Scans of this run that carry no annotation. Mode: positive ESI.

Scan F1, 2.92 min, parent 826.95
406.033	15
416.253	15
664.429	14
691.784	15
710.096	15
768.646	17
778.326	15
782.005	33
783.395	32
790.223	16
792.099	17
808.040	85
808.540	70
809.093	100

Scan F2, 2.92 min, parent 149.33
81.089	6
91.982	13
92.924	23
106.872	18
108.095	12
116.026	5
116.999	9
121.119	66
121.947	24
131.021	100
131.844	17

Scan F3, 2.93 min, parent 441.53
379.219	5
381.142	6
382.178	5
395.111	9
395.962	6
397.114	12
398.069	5
405.044	18
406.074	7
423.044	100
424.086	48
425.039	6

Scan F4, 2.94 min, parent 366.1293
277.189	5
304.028	9
305.010	6
306.179	8
319.168	5
320.124	17
321.113	13
322.096	14
330.142	12
331.019	7
338.052	5
347.169	29
348.046	100
349.083	35

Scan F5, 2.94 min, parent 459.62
362.079	5
379.138	4
397.101	8
398.140	9
412.982	14
414.064	5
415.197	13
416.183	10
422.989	20
424.121	14
424.949	6
441.061	100
442.126	77
443.112	9

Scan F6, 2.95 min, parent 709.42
489.392	12
493.069	10
519.137	10
629.348	9
646.860	9
647.393	10
654.853	12
661.368	10
665.120	18
673.238	27
674.104	17
678.257	11
690.988	100
692.158	22

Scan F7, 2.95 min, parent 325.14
263.053	6
268.123	17
269.108	27
279.014	13
281.027	11
289.117	9
307.081	100
308.022	13

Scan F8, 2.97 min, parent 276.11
212.184	6
214.013	8
214.891	5
216.076	9
217.221	6
218.053	9
230.126	21
231.074	12
232.218	20
240.067	16
248.164	12
257.177	6
258.057	100
259.056	30

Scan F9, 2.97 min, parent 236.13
121.011	4
162.110	6
164.068	6
174.034	4
176.043	13
190.002	19
191.950	17
194.092	7
200.119	5
204.049	6
208.055	9
218.097	100
219.094	16
221.115	4

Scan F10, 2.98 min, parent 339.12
277.144	6
279.215	4
293.053	12
294.008	5
295.104	12
303.043	10
320.118	8
321.062	100
322.023	23

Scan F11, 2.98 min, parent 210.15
83.935	6
110.040	7
150.011	51
153.978	8
164.064	19
164.997	4
166.109	9
168.009	5
182.090	14
192.013	100
193.058	14

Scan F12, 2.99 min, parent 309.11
247.138	6
249.251	4
263.037	9
264.096	5
265.062	10
273.000	11
290.129	20
291.112	100
292.050	14

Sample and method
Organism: Ircinia campana
MS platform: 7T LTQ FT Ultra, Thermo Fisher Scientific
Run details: material: seawater dissolved organic matter extract; setting: near-shore hard bottom reef; method: reverse phase LC, positive ESI, FT-ICR; treatment: inhalant reef water
Dataset: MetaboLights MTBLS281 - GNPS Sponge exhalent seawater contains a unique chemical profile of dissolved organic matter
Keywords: Coral reef sea water
MassIVE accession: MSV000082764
